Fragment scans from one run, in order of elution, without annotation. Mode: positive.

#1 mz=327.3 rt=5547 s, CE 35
144.1:3 155.1:3 214.1:6 227.1:3 228.1:4 249.2:4 250.2:8 282.1:8 292.2:6 310.2:100

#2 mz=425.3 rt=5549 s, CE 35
144.9:14 262.3:31 264.3:54 342.4:21 360.4:100 362.4:15 372.3:44 390.2:58 407.4:20 408.3:100

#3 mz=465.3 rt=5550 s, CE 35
303.3:14 309.4:7 375.2:64 377.2:10 385.0:7 405.3:25 407.2:14 421.3:11 435.4:12 447.3:100

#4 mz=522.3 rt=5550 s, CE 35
184.0:100 317.3:2 337.4:6 473.6:2 485.5:2 503.4:16 504.4:73 505.2:28

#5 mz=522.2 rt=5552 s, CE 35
184.0:100 296.4:4 337.2:4 450.1:5 503.5:12 504.5:76 505.3:28

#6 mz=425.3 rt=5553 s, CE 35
261.1:18 262.1:19 263.2:15 264.2:27 332.4:17 342.3:21 360.3:88 372.3:32 390.4:42 408.1:100

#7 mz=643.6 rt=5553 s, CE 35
199.0:34 237.2:36 346.3:66 365.3:35 445.4:44 481.5:40 541.4:57 597.6:41 625.5:100 626.2:43

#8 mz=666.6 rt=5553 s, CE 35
278.3:22 450.5:22 572.3:23 603.4:22 610.3:53 625.3:46 631.6:22 647.8:60 648.7:100 649.6:31

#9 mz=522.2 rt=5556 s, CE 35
184.0:100 337.3:4 374.4:2 406.4:5 476.3:5 503.3:7 504.4:72 505.1:28

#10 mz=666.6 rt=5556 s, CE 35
375.2:16 553.4:29 606.5:27 610.4:23 617.4:15 620.5:16 630.3:15 631.5:15 648.4:100 649.6:17

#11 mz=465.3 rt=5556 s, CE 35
265.2:14 293.0:7 295.3:7 375.2:73 377.4:12 407.1:13 435.5:7 446.2:18 447.3:100 448.1:7

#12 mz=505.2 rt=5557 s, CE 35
245.0:35 263.1:27 369.2:20 373.1:23 381.3:41 383.2:49 399.0:65 445.1:19 473.2:25 487.2:100

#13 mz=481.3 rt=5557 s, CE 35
313.5:19 348.8:30 361.0:18 393.3:25 407.3:26 419.3:15 421.3:33 423.3:33 462.5:96 463.4:100

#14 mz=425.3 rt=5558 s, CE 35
262.3:24 264.3:34 332.3:17 336.2:18 342.2:22 359.4:20 360.3:79 372.4:34 390.3:55 408.2:100

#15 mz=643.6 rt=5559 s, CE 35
249.3:34 355.1:38 369.3:38 506.5:45 541.3:37 542.7:39 597.4:34 607.6:48 625.4:100 643.3:37

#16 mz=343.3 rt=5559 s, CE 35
109.0:3 110.9:2 122.9:6 137.0:3 247.2:2 249.3:4 255.1:2 301.2:5 307.2:4 325.2:100

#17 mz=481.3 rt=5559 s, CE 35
219.5:40 327.4:28 334.4:17 340.5:21 381.1:46 391.3:28 421.1:27 435.5:56 439.3:18 463.2:100

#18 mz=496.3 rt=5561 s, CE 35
184.0:38 478.4:100

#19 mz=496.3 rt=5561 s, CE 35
183.9:36 185.0:12 391.2:2 409.4:4 437.1:2 478.3:17 479.4:100

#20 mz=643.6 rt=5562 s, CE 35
267.0:58 377.6:35 395.1:48 495.9:36 518.2:55 585.1:37 607.2:93 608.0:64 625.2:100 625.9:40

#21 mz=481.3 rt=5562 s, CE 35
149.1:13 253.2:17 295.3:23 333.3:24 361.2:14 407.1:28 422.4:16 442.9:13 462.3:60 463.3:100

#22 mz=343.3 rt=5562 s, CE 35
108.9:5 110.9:3 122.9:5 136.9:2 175.0:3 249.3:5 301.2:3 307.2:4 325.2:100

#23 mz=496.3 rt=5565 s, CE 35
184.1:40 478.3:100

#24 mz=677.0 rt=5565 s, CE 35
345.9:50 561.3:56 575.3:46 589.2:47 619.4:69 631.2:45 641.4:44 657.9:58 658.7:100 659.5:92

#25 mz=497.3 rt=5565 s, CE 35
184.1:27 185.1:9 377.3:3 409.1:2 438.9:2 479.3:100 480.3:2

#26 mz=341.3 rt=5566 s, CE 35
120.9:4 135.0:5 143.1:4 159.0:5 169.0:3 173.0:8 199.0:9 247.3:4 305.3:5 323.2:100

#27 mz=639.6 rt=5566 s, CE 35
369.2:14 371.3:13 387.2:32 388.6:23 389.3:39 407.1:28 593.5:11 604.8:14 611.7:22 621.4:100

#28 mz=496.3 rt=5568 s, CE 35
184.0:37 478.4:100

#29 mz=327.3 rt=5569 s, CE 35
128.9:3 143.1:3 214.2:3 228.2:5 249.5:3 250.2:5 282.2:5 292.2:3 310.2:100

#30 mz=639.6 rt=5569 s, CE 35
270.8:14 371.1:17 389.2:72 391.0:13 406.9:42 507.3:16 579.3:17 585.6:17 611.6:26 621.4:100

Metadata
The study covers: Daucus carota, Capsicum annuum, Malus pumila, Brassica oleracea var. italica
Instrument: LTQ-FT (Thermo Fisher Scientific)
Run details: isolate: KDRI2022_SE62_KP003; tissue: root; organism: Daucus carota
Data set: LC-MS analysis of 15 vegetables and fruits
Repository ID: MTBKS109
